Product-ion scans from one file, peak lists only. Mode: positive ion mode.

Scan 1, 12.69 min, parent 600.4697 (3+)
strong (>30%): 386.8366 404.8483
medium (5-30%): 133.0857 177.1118 415.2544
weak (<5%): 284.8888 368.8278 600.4695 1572.7155

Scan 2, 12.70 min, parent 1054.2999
strong (>30%): 299.0615 355.0709
medium (5-30%): 73.0472 103.8675 214.1950 221.0840 225.0431 239.0944 333.9344 359.0309 415.0378 429.0913 472.8801 503.8990 584.9565 825.2649 1027.3157

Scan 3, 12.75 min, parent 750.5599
strong (>30%): 88.1122

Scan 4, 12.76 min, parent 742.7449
strong (>30%): 510.7641 528.7764 546.7900
medium (5-30%): 63.0599 426.8296 442.2826 448.8158 491.0270

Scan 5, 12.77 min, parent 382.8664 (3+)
strong (>30%): 164.9301 266.8784 284.8889
medium (5-30%): 142.9483 244.8963 262.9069
weak (<5%): 346.8443 364.8549 382.8666

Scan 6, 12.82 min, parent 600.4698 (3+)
strong (>30%): 404.8479 415.2538
medium (5-30%): 133.0861 177.1120 284.8896 386.8368 600.4714
weak (<5%): 382.8676 1367.6869 1521.5959

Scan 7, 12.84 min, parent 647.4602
strong (>30%): 647.4590
medium (5-30%): 441.2958
weak (<5%): 162.0633 237.2737 523.4850

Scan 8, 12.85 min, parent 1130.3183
strong (>30%): 239.0952 299.0619 355.0698 356.0707 357.0677 359.0290 429.0887
medium (5-30%): 91.0574 149.0455 167.0559 221.0838 225.0435 226.0437 240.0968 241.0941 281.0521 285.0103 295.1039 300.0625 301.0604 341.0170 342.0177 344.9775 360.0285 361.0273 415.0378 417.0335 430.0892 431.0861
weak (<5%): 222.0850 227.0418 286.0123 297.7267 362.2744 501.7977 540.9899

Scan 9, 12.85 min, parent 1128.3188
strong (>30%): 239.0950 299.0620 355.0701 359.0284 429.0895
medium (5-30%): 149.0450 167.0558 221.0841 225.0430 281.0497 285.0116 295.1031 341.0175 369.1246 415.0389
weak (<5%): 91.0575 344.9777

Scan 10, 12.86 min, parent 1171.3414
strong (>30%): 88.1235 110.0393 228.7901 342.3484 489.0218 532.5490 644.5390 811.4939

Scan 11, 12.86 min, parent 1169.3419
strong (>30%): 135.0600 244.1350 261.2372 912.9643

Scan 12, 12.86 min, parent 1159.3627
strong (>30%): 237.0793
medium (5-30%): 238.0799
weak (<5%): 184.1045 221.0839 311.0976 822.3484 969.3983

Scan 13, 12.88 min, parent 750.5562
strong (>30%): 88.1122

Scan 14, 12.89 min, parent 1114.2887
strong (>30%): 148.8674 356.1106 404.1254 450.2811 460.6994 480.1738 548.9178 573.3677 660.6178 815.1802

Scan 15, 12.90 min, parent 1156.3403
strong (>30%): 134.1507 247.8452 271.1127 1017.1407 1039.5872

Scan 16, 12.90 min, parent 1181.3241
strong (>30%): 125.0517 266.7844 324.0710 491.7635

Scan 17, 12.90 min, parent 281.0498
strong (>30%): 239.0951 281.0511
medium (5-30%): 151.0280 221.0841 265.0188
weak (<5%): 73.0465 149.0229 266.9992

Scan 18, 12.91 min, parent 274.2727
strong (>30%): 274.2740
weak (<5%): 59.9060 118.9096 158.9199 179.1730 200.9361

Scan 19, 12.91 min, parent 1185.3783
strong (>30%): 82.0110 84.9567 103.8726 155.9819 241.1170 322.3301 475.3336 492.1224 502.4058

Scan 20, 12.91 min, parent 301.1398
strong (>30%): 301.1412
medium (5-30%): 87.3753 91.3738 283.0497
weak (<5%): 76.2680 82.4195 122.6589 247.4535

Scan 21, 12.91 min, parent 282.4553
strong (>30%): 177.0885
medium (5-30%): 170.0347 222.0859 223.0811 240.0970 247.2435 248.7149 265.2535

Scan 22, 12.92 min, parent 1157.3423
strong (>30%): 82.8338 101.3966 479.9402 488.4828 711.9779

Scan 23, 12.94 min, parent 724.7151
strong (>30%): 706.7048
medium (5-30%): 60.0447 544.7921 576.0450

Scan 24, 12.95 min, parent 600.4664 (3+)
strong (>30%): 404.8475
medium (5-30%): 133.0862 177.1116 284.8891 386.8381 415.2553 600.4714
weak (<5%): 502.8239 1739.4208

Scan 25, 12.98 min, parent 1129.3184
strong (>30%): 225.0433 239.0950 299.0617 355.0701 356.0706 359.0288 429.0892
medium (5-30%): 91.0573 149.0452 167.0557 221.0846 226.0440 240.0963 281.0494 282.0525 285.0101 286.0096 295.1025 300.0619 341.0176 342.0187 344.9760 360.0287 415.0369 416.0366 418.9937 430.0904

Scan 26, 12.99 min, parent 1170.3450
strong (>30%): 86.8650 117.0868 140.8601 176.8836 222.8982 450.6912 1120.6176

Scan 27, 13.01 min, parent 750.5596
strong (>30%): 88.1122

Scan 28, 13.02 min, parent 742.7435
strong (>30%): 528.7771 546.7884
medium (5-30%): 62.9070 64.9397 95.0438 134.9780 207.8721 408.8179 426.8319 492.7533 510.7664

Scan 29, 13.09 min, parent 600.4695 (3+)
strong (>30%): 404.8477 415.2534
medium (5-30%): 133.0861 177.1121 284.8892 386.8367
weak (<5%): 600.4748

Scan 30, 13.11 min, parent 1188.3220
strong (>30%): 221.0847 225.0432 239.0947 299.0612 355.0702 359.0263 429.0890
medium (5-30%): 121.0187 149.0453 167.0548 281.0524 285.0099 295.1049 319.3597 360.0372 415.0375 750.1223

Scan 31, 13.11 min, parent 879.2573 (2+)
strong (>30%): 285.0096 299.0620 355.0703 356.0704 359.0287
medium (5-30%): 223.0638 267.0002 281.0506 300.0633 341.0182 357.0678 360.0300 371.1026 372.1066 429.0895 1621.2859
weak (<5%): 149.0446 225.0441 286.0105 307.4358 341.0741 346.2993 367.4774 373.0990 373.8328 410.1653 430.0908 769.3228 1169.2515

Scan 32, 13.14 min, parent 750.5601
strong (>30%): 88.1122

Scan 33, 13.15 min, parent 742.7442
strong (>30%): 510.7646 528.7783 546.7866
medium (5-30%): 149.8073 270.1659 448.8074

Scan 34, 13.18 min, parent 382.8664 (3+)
strong (>30%): 164.9302 266.8784 284.8890
medium (5-30%): 142.9480 244.8965 262.9071 346.8452 364.8555

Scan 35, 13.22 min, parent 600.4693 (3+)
strong (>30%): 404.8481 415.2547
medium (5-30%): 133.0860 177.1117 386.8384 600.4694
weak (<5%): 284.8896

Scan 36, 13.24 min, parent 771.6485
strong (>30%): 771.6543
medium (5-30%): 59.0496 90.0892 188.9507 225.1126 303.0685 484.5709 538.6591 552.4749 637.8230

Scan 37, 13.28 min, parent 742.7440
strong (>30%): 510.7657 528.7757 546.7925
medium (5-30%): 53.0758 59.0760 67.8984 164.1589 408.4496 426.8275 524.8020 532.7916 596.9588

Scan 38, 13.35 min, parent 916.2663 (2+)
strong (>30%): 299.0616 355.0702 356.0689 359.0286
medium (5-30%): 223.0636 225.0426 281.0509 285.0099 300.0637 341.0202 357.0679 360.0298 371.1023 372.1021 429.0885 430.0900 524.8073
weak (<5%): 266.9991 268.9782 286.0108 301.0616 431.0853 577.7354 636.2684 636.6565 883.2814

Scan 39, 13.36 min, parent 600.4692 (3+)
strong (>30%): 386.8364 404.8476 415.2535
medium (5-30%): 133.0860 177.1119 284.8887 600.4703
weak (<5%): 1316.2882 1707.1042

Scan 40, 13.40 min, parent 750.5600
strong (>30%): 88.1122

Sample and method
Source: Homo sapiens
Acquired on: Thermo Q Exactive Orbitrap
Material: LNCaP AI cells
Method: positive polarity, reversed-phase C18
Extract: butanol-methanol (1:1)
This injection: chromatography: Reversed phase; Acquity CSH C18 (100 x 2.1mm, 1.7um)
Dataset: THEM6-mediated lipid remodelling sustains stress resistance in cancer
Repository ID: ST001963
